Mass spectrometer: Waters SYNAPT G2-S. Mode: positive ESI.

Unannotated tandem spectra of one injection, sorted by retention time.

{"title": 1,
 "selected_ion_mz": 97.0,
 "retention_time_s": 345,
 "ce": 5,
 "peaks": [[72.5, 100]]}

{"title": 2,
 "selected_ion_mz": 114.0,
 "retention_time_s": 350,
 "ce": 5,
 "peaks": [[55.7, 52], [72.9, 59], [110.5, 100], [114.0, 66]]}

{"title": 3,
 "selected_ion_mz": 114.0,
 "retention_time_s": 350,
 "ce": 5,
 "peaks": [[72.7, 35], [72.9, 35], [114.0, 46], [114.1, 100]]}

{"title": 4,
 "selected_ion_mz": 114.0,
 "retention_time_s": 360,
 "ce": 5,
 "peaks": [[72.9, 100], [114.0, 68]]}

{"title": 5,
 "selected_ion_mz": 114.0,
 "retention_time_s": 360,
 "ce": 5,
 "peaks": [[59.0, 26], [84.1, 31], [99.4, 43], [114.0, 100], [114.1, 38]]}

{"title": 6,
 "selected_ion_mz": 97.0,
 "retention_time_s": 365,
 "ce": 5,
 "peaks": [[52.4, 69], [63.1, 48], [76.7, 100], [78.4, 83], [95.4, 69]]}

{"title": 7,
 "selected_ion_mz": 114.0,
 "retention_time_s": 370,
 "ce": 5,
 "peaks": [[66.9, 50], [74.0, 72], [75.9, 71], [89.9, 100], [90.2, 47], [90.3, 56]]}

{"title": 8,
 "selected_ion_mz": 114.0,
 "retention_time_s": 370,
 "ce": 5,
 "peaks": [[61.8, 100], [72.9, 43], [114.0, 49], [114.2, 47]]}

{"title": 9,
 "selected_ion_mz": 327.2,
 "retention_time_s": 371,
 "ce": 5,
 "peaks": [[78.3, 39], [89.2, 17], [93.0, 17], [120.5, 23], [133.2, 21], [146.7, 14], [147.7, 20], [172.5, 22], [212.0, 100], [258.1, 52], [260.9, 21], [281.5, 14], [315.5, 17], [317.3, 14]]}

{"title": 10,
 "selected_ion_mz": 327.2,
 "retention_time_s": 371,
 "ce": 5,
 "peaks": [[104.2, 28], [219.1, 25], [220.7, 33], [231.3, 49], [232.9, 100], [239.1, 30], [245.8, 42], [263.0, 79], [327.2, 61]]}

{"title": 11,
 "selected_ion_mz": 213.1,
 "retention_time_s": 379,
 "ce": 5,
 "peaks": [[58.5, 39], [83.0, 44], [104.0, 31], [104.7, 100], [139.1, 28], [150.3, 90], [151.6, 30], [157.3, 38], [161.2, 38], [173.6, 32], [174.6, 51], [187.2, 46], [189.8, 32], [194.7, 55]]}

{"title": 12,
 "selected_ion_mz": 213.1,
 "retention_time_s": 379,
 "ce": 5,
 "peaks": [[176.0, 16], [189.8, 29], [213.1, 100], [213.1, 16]]}

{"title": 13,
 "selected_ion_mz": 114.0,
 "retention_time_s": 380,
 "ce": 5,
 "peaks": [[52.5, 51], [55.7, 22], [56.9, 100], [77.1, 28], [78.1, 23], [109.2, 41], [114.0, 59]]}

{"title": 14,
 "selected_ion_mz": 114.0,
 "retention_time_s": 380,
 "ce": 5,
 "peaks": [[72.5, 100], [83.4, 68], [89.0, 68]]}

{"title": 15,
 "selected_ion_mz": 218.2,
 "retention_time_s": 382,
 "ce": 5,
 "peaks": [[69.8, 54], [150.0, 97], [177.0, 78], [218.1, 64], [218.2, 100], [218.3, 56]]}

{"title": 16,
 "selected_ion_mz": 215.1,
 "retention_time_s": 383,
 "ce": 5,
 "peaks": [[51.8, 27], [68.6, 26], [69.2, 20], [113.2, 23], [127.9, 22], [148.7, 28], [150.4, 19], [173.2, 27], [174.6, 37], [176.0, 22], [200.7, 28], [215.1, 100], [215.1, 31], [215.2, 23]]}

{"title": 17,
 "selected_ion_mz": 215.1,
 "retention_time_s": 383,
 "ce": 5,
 "peaks": [[77.2, 39], [83.3, 57], [85.0, 47], [103.0, 78], [119.9, 31], [136.9, 82], [161.1, 76], [199.0, 45], [201.1, 41], [211.0, 33], [214.9, 43], [215.1, 100], [215.2, 29]]}

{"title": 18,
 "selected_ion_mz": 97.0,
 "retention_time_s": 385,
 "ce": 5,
 "peaks": [[56.9, 77], [64.2, 100]]}

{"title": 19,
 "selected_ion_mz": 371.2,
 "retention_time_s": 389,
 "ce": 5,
 "peaks": [[53.5, 77], [57.2, 100], [78.2, 48], [125.4, 42], [133.0, 41], [139.5, 29], [142.7, 34], [163.0, 40], [180.0, 28], [198.9, 33], [203.9, 32], [256.8, 32], [290.0, 53], [306.0, 42]]}

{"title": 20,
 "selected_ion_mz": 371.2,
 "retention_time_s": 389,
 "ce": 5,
 "peaks": [[58.3, 51], [82.9, 37], [112.3, 39], [112.4, 100], [119.2, 51], [134.5, 45], [158.4, 41], [173.1, 43], [191.7, 41], [218.4, 43], [279.2, 33], [281.8, 39], [348.1, 73], [371.2, 31]]}

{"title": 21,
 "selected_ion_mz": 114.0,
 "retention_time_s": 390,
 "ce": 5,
 "peaks": [[71.8, 74], [75.3, 100], [82.4, 34], [90.3, 88], [102.1, 44]]}

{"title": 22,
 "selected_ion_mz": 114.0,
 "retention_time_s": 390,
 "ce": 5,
 "peaks": [[65.2, 100], [107.5, 93]]}

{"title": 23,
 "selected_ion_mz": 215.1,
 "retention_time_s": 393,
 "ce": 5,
 "peaks": [[81.9, 8], [111.5, 6], [140.3, 6], [156.9, 8], [167.7, 8], [172.5, 12], [177.1, 8], [178.8, 19], [196.4, 8], [197.5, 6], [201.8, 11], [213.3, 27], [215.1, 14], [215.1, 100]]}

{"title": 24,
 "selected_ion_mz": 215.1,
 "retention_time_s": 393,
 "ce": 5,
 "peaks": [[136.9, 3], [138.3, 3], [163.8, 4], [175.9, 3], [215.1, 100]]}

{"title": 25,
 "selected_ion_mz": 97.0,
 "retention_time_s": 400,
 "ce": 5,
 "peaks": [[52.7, 33], [59.6, 56], [61.2, 100], [73.0, 45], [88.7, 49], [89.9, 38], [94.9, 33], [97.0, 33]]}

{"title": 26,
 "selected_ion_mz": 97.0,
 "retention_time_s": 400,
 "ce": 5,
 "peaks": [[80.3, 100]]}

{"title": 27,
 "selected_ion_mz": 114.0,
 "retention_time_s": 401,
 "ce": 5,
 "peaks": [[99.0, 100], [114.0, 88]]}

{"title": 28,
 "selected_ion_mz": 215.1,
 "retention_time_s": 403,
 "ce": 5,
 "peaks": [[51.3, 12], [53.5, 6], [63.1, 9], [66.9, 7], [69.4, 7], [113.1, 10], [136.9, 8], [148.1, 20], [149.9, 11], [151.1, 15], [171.0, 15], [175.4, 16], [204.0, 12], [215.1, 100]]}

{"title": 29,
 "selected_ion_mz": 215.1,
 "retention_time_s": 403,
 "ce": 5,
 "peaks": [[72.4, 8], [112.0, 20], [127.0, 19], [180.5, 7], [197.1, 6], [201.9, 7], [215.1, 16], [215.1, 100], [215.1, 42], [215.4, 9]]}

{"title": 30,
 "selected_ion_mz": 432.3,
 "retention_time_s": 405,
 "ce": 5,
 "peaks": [[91.9, 38], [133.1, 30], [146.1, 34], [188.1, 31], [208.2, 26], [237.5, 28], [254.6, 50], [256.3, 24], [329.0, 28], [346.2, 32], [415.3, 100], [416.3, 25], [427.2, 46], [432.3, 41]]}

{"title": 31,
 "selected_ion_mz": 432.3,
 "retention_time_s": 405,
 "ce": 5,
 "peaks": [[131.9, 19], [139.2, 14], [142.1, 29], [183.8, 15], [197.9, 44], [204.5, 17], [207.1, 19], [242.2, 26], [323.8, 17], [371.3, 63], [376.7, 20], [415.3, 46], [432.3, 45], [432.3, 100]]}

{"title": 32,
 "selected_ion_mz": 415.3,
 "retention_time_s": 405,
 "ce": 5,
 "peaks": [[54.5, 28], [71.3, 17], [95.8, 18], [99.8, 83], [122.0, 14], [163.7, 16], [245.4, 14], [267.5, 36], [284.5, 21], [339.8, 67], [358.8, 18], [359.0, 33], [389.6, 100], [393.0, 22]]}

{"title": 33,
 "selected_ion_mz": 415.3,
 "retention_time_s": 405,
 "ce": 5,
 "peaks": [[140.4, 7], [244.7, 20], [282.2, 7], [353.8, 20], [364.4, 13], [365.7, 100], [415.3, 28]]}

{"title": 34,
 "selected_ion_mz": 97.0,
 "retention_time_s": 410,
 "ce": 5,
 "peaks": [[50.5, 100], [55.0, 48], [73.2, 63], [82.4, 42]]}

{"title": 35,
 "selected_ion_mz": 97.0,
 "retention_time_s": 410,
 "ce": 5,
 "peaks": [[72.5, 100], [74.8, 88]]}

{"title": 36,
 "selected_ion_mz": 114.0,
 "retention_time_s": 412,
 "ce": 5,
 "peaks": [[50.9, 24], [54.3, 100], [73.9, 56], [74.2, 18], [74.3, 20], [75.5, 24], [77.7, 64], [83.1, 20], [99.0, 26], [102.8, 39], [114.1, 25]]}

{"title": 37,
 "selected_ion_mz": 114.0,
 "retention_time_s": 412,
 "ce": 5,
 "peaks": [[72.9, 50], [84.7, 100], [114.0, 46]]}

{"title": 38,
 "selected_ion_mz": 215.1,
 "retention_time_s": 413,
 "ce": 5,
 "peaks": [[74.1, 85], [78.5, 8], [81.5, 18], [108.5, 14], [110.3, 7], [110.4, 9], [142.8, 10], [156.1, 16], [161.2, 9], [172.1, 20], [190.6, 14], [197.9, 13], [215.1, 100], [215.1, 15]]}

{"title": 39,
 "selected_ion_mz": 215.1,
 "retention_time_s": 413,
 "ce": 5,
 "peaks": [[53.5, 6], [63.2, 8], [75.3, 14], [109.8, 6], [130.0, 24], [171.0, 5], [200.0, 5], [214.9, 5], [215.1, 100]]}

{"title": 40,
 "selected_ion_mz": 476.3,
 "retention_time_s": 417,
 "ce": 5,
 "peaks": [[109.8, 30], [144.5, 44], [145.7, 48], [199.9, 76], [240.3, 39], [280.1, 66], [286.8, 41], [297.4, 33], [324.8, 53], [330.7, 42], [388.6, 37], [421.7, 41], [459.3, 100], [476.3, 28]]}

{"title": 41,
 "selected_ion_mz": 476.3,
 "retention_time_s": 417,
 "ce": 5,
 "peaks": [[90.8, 15], [110.2, 100], [197.5, 12], [201.2, 10], [300.6, 20], [311.4, 31], [323.7, 13], [388.7, 11], [395.7, 20], [400.4, 15], [446.2, 14], [450.7, 15], [459.5, 22], [476.3, 13]]}

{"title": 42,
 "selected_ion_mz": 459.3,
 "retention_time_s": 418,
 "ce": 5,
 "peaks": [[61.4, 28], [72.0, 62], [125.2, 100], [136.7, 33], [177.4, 31], [240.7, 49], [317.6, 31], [332.3, 44], [334.4, 37], [343.8, 53], [380.0, 59], [415.3, 65], [429.4, 45], [441.5, 43]]}

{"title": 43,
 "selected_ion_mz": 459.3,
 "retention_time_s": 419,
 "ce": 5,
 "peaks": [[130.3, 19], [174.6, 24], [207.7, 40], [217.6, 42], [218.9, 20], [275.8, 36], [281.4, 44], [313.7, 20], [328.7, 52], [351.7, 100], [411.7, 23], [421.0, 94], [451.0, 22], [459.3, 53]]}

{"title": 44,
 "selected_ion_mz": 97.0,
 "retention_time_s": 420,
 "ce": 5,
 "peaks": [[55.2, 100], [57.8, 16], [58.7, 36], [88.3, 62]]}

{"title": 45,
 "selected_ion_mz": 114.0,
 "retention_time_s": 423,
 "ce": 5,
 "peaks": [[57.3, 24], [62.8, 46], [74.9, 43], [103.6, 100], [109.9, 31], [111.8, 82], [114.0, 23]]}

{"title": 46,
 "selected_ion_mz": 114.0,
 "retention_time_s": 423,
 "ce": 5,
 "peaks": [[72.9, 100], [106.9, 92], [114.1, 60]]}

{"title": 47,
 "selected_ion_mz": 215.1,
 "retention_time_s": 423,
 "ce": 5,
 "peaks": [[54.3, 32], [59.3, 52], [60.2, 39], [85.4, 55], [124.1, 33], [128.5, 63], [148.0, 40], [155.6, 32], [173.1, 66], [179.8, 40], [203.3, 46], [215.1, 45], [215.1, 100], [215.3, 38]]}

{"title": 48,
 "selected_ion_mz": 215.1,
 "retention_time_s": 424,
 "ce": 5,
 "peaks": [[63.5, 17], [105.5, 14], [133.0, 15], [177.0, 11], [189.5, 10], [189.7, 9], [199.0, 12], [215.1, 100]]}

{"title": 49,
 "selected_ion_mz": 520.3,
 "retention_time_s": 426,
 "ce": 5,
 "peaks": [[50.2, 31], [50.3, 21], [61.5, 18], [153.4, 100], [189.6, 19], [205.8, 31], [231.6, 20], [308.3, 79], [334.2, 19], [368.8, 33], [419.2, 30], [420.5, 19], [457.2, 50], [520.3, 28]]}

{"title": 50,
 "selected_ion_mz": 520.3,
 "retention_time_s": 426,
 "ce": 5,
 "peaks": [[66.7, 35], [101.9, 31], [125.8, 43], [133.1, 68], [173.0, 52], [279.3, 39], [297.1, 43], [345.0, 44], [346.1, 31], [392.7, 33], [423.5, 35], [503.3, 65], [520.3, 100], [520.3, 31]]}

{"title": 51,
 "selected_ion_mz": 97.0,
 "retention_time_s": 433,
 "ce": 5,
 "peaks": [[66.0, 100]]}

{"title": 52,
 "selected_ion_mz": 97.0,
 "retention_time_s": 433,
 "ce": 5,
 "peaks": [[75.0, 100], [83.2, 73], [87.4, 68]]}

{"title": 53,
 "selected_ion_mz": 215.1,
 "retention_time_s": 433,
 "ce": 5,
 "peaks": [[60.4, 21], [78.6, 19], [102.4, 16], [103.0, 15], [114.9, 12], [128.8, 100], [134.6, 12], [177.9, 11], [191.2, 67], [199.1, 11], [201.0, 15], [201.1, 14], [207.8, 14], [215.1, 20]]}

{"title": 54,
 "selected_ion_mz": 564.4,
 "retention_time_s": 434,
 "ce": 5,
 "peaks": [[89.1, 56], [149.3, 42], [168.4, 67], [204.8, 56], [236.5, 46], [287.1, 56], [376.1, 96], [411.1, 37], [432.7, 100], [433.8, 33], [486.7, 35], [547.3, 54], [564.4, 86], [564.4, 64]]}

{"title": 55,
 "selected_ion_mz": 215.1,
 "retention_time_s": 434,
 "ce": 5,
 "peaks": [[131.2, 38], [156.9, 36], [215.1, 100]]}

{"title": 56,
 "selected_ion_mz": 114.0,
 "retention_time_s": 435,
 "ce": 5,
 "peaks": [[74.3, 43], [75.1, 90], [75.4, 100], [76.3, 88], [88.2, 41], [94.7, 71], [106.1, 44], [111.6, 44]]}

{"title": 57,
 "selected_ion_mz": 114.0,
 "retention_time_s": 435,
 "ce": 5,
 "peaks": [[69.2, 79], [95.2, 48], [97.0, 90], [114.0, 100]]}

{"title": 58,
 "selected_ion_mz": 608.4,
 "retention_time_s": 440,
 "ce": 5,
 "peaks": [[103.7, 51], [243.6, 41], [311.7, 100], [325.2, 41], [356.4, 40], [384.9, 94], [385.3, 40], [514.0, 45], [538.6, 49], [547.7, 72], [560.4, 43], [594.2, 82], [594.4, 48], [597.3, 64]]}

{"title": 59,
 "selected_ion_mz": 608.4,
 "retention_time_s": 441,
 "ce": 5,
 "peaks": [[130.0, 44], [222.2, 22], [242.3, 26], [330.9, 37], [336.2, 23], [374.2, 27], [440.2, 24], [441.8, 70], [443.9, 94], [485.2, 38], [489.5, 35], [536.7, 100], [592.2, 37], [608.4, 32]]}

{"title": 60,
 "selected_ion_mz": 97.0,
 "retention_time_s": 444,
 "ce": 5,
 "peaks": [[63.6, 59], [94.7, 100]]}

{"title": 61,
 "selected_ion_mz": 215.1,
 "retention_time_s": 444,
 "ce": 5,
 "peaks": [[53.9, 19], [68.9, 19], [77.4, 36], [111.0, 26], [171.0, 19], [215.1, 100]]}

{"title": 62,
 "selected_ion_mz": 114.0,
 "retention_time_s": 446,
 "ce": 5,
 "peaks": [[53.9, 81], [58.0, 34], [63.2, 24], [63.4, 27], [64.7, 60], [72.7, 33], [72.7, 46], [73.3, 34], [76.5, 58], [79.4, 48], [89.0, 100], [93.6, 75], [103.2, 35], [104.6, 31]]}

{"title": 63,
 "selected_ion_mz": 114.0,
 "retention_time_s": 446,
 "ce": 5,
 "peaks": [[62.3, 34], [80.7, 52], [84.6, 50], [85.9, 41], [86.7, 34], [90.2, 50], [91.3, 34], [101.0, 34], [105.6, 52], [113.9, 100], [114.0, 36], [114.1, 34]]}

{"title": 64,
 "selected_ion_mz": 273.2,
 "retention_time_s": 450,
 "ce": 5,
 "peaks": [[56.9, 25], [60.6, 25], [97.1, 29], [110.4, 35], [115.9, 55], [134.4, 27], [181.9, 53], [186.3, 36], [216.9, 36], [231.7, 26], [264.0, 100], [264.9, 30], [265.0, 36], [273.2, 52]]}

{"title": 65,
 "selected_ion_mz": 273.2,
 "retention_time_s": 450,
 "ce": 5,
 "peaks": [[87.5, 34], [91.5, 71], [172.6, 61], [186.4, 94], [192.3, 100], [197.5, 32], [201.5, 45], [204.9, 65], [249.3, 26], [251.8, 31], [269.7, 24], [270.5, 40], [273.1, 58], [273.2, 95]]}

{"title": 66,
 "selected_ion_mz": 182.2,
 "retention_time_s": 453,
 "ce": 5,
 "peaks": [[59.2, 38], [61.7, 40], [63.6, 56], [69.4, 39], [89.9, 34], [90.0, 35], [100.0, 34], [104.7, 44], [117.0, 34], [146.8, 56], [161.4, 39], [170.8, 97], [182.2, 100], [182.4, 70]]}

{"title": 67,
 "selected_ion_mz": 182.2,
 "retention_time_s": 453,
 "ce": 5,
 "peaks": [[98.0, 13], [98.1, 29], [133.9, 16], [182.2, 100]]}

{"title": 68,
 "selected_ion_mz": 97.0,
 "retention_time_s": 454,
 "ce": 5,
 "peaks": [[57.2, 22], [57.4, 31], [60.1, 34], [61.1, 37], [61.2, 33], [61.7, 28], [68.4, 36], [69.4, 33], [70.8, 22], [72.3, 100], [73.1, 28], [75.7, 58], [81.8, 43], [95.0, 27]]}

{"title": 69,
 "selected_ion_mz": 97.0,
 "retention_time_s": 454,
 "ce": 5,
 "peaks": [[59.8, 59], [69.2, 67], [75.8, 47], [77.1, 56], [77.3, 100], [81.3, 85], [83.9, 79], [87.8, 94]]}

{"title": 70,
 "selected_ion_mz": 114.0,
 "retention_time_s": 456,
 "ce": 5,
 "peaks": [[50.3, 30], [57.0, 26], [60.6, 26], [63.0, 53], [64.5, 100], [66.0, 21], [66.4, 22], [71.2, 23], [73.2, 23], [83.0, 21], [97.2, 30], [103.0, 38], [108.7, 22], [111.6, 24]]}

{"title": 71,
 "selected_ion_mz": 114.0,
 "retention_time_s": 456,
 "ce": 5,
 "peaks": [[57.7, 100], [59.1, 53], [72.9, 50], [110.3, 90], [114.0, 53]]}

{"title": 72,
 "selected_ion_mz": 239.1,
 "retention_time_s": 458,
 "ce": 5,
 "peaks": [[60.5, 62], [66.7, 40], [90.1, 43], [113.6, 72], [141.7, 96], [144.5, 39], [147.3, 63], [153.8, 43], [174.6, 47], [178.1, 35], [202.3, 61], [214.4, 100], [219.3, 89], [229.2, 69]]}

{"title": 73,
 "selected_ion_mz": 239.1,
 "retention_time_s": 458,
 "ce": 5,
 "peaks": [[56.3, 67], [87.3, 56], [87.7, 69], [127.4, 56], [134.9, 100], [137.7, 56], [188.4, 95], [199.1, 72], [208.1, 100], [222.1, 54], [223.2, 56], [225.9, 82], [231.9, 62], [239.1, 56]]}

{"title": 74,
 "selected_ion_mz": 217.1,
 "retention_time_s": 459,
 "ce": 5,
 "peaks": [[92.0, 33], [112.7, 30], [140.1, 85], [144.4, 25], [162.1, 100], [166.7, 52], [175.9, 33], [182.3, 31], [185.2, 38], [202.7, 24], [205.1, 41], [212.8, 24], [214.3, 33], [217.1, 32]]}

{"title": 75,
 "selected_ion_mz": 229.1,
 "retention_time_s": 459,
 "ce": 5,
 "peaks": [[64.4, 14], [97.3, 30], [97.9, 14], [126.6, 21], [147.5, 30], [169.9, 14], [173.0, 15], [188.9, 17], [193.7, 15], [194.2, 14], [196.6, 19], [219.3, 27], [226.8, 22], [229.1, 100]]}

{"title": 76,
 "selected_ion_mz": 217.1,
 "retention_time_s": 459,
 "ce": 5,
 "peaks": [[77.6, 100], [81.6, 51], [94.8, 85], [131.1, 51], [155.1, 95], [161.3, 72], [178.8, 77], [179.8, 46], [184.3, 49], [186.6, 43], [195.2, 44], [208.3, 62], [217.1, 44], [217.3, 64]]}

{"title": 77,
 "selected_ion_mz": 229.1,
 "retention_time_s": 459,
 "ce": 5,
 "peaks": [[126.9, 25], [172.9, 36], [174.1, 36], [180.4, 33], [224.3, 26], [229.0, 21], [229.1, 17], [229.1, 100]]}

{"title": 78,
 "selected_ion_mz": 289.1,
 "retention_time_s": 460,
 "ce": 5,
 "peaks": [[79.2, 29], [85.5, 43], [89.0, 27], [120.0, 28], [140.2, 83], [154.0, 29], [207.3, 45], [219.0, 52], [241.5, 32], [246.6, 27], [256.7, 29], [264.2, 46], [264.2, 100], [269.1, 33]]}

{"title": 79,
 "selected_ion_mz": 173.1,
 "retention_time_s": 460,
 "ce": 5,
 "peaks": [[73.7, 23], [82.1, 32], [83.1, 100], [89.0, 36], [101.1, 61], [102.1, 23], [112.9, 31], [140.6, 41], [152.3, 47], [157.0, 25], [159.0, 25], [165.4, 28], [173.1, 83], [173.1, 39]]}

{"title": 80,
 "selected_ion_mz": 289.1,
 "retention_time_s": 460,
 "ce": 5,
 "peaks": [[66.5, 22], [71.0, 28], [115.6, 21], [136.4, 37], [148.6, 62], [164.4, 34], [249.0, 100], [260.6, 24], [268.6, 21], [276.5, 22], [279.5, 23], [279.6, 22], [289.1, 84], [289.2, 83]]}

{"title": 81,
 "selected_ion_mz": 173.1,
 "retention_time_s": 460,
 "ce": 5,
 "peaks": [[56.0, 14], [60.4, 29], [100.2, 23], [111.0, 100], [117.0, 37], [127.1, 15], [139.8, 32], [140.5, 23], [173.1, 29]]}

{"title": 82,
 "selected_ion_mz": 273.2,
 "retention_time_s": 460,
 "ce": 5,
 "peaks": [[53.9, 2], [59.8, 7], [89.5, 3], [92.5, 4], [94.5, 3], [104.4, 2], [115.7, 3], [122.1, 2], [154.5, 2], [194.9, 6], [219.4, 3], [258.0, 4], [264.3, 2], [273.2, 100]]}

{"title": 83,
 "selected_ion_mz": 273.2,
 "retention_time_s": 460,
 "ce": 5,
 "peaks": [[91.3, 1], [92.7, 1], [128.1, 3], [145.3, 1], [208.0, 3], [211.6, 1], [221.5, 1], [222.8, 1], [225.8, 1], [229.1, 1], [240.9, 1], [265.4, 1], [272.9, 2], [273.2, 100]]}

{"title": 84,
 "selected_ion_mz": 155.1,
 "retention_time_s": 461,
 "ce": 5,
 "peaks": [[50.8, 34], [56.6, 22], [60.2, 27], [68.2, 40], [75.2, 65], [75.7, 26], [80.3, 48], [107.0, 24], [109.7, 39], [114.0, 23], [129.4, 27], [135.8, 100], [136.0, 28], [142.0, 41]]}

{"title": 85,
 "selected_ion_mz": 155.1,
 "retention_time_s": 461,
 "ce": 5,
 "peaks": [[52.1, 56], [53.0, 66], [53.8, 59], [55.2, 47], [55.3, 91], [55.7, 66], [68.7, 88], [73.8, 69], [85.0, 69], [92.4, 93], [93.5, 100], [114.2, 69], [128.3, 84], [155.1, 72]]}

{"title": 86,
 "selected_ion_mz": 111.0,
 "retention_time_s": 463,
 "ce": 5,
 "peaks": [[52.9, 51], [58.2, 65], [62.9, 32], [72.9, 56], [76.4, 63], [78.0, 72], [81.3, 49], [91.2, 44], [92.2, 40], [94.5, 100], [96.9, 35], [98.9, 38], [102.9, 49], [108.1, 79]]}

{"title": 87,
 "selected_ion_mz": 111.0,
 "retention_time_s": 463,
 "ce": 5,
 "peaks": [[72.9, 35], [111.1, 100]]}

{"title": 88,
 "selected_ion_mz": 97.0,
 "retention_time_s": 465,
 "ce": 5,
 "peaks": [[50.7, 12], [67.9, 16], [69.3, 10], [70.4, 26], [78.9, 15], [80.8, 100], [81.2, 9]]}

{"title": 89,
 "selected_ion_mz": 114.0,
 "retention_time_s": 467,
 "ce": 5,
 "peaks": [[51.9, 42], [54.4, 29], [56.3, 54], [59.3, 100], [62.0, 33], [65.0, 81], [73.7, 34], [75.7, 37], [84.8, 32], [102.0, 25], [104.5, 36], [104.6, 50], [111.1, 25], [114.0, 53]]}

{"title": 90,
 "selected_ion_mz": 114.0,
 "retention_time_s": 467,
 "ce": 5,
 "peaks": [[94.6, 100], [114.0, 54]]}

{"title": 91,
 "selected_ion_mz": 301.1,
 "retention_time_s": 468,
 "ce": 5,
 "peaks": [[87.6, 44], [92.6, 76], [127.2, 59], [128.9, 51], [147.5, 66], [168.0, 37], [228.9, 36], [246.2, 49], [250.0, 81], [256.9, 39], [269.3, 49], [283.2, 69], [301.1, 63], [301.1, 100]]}
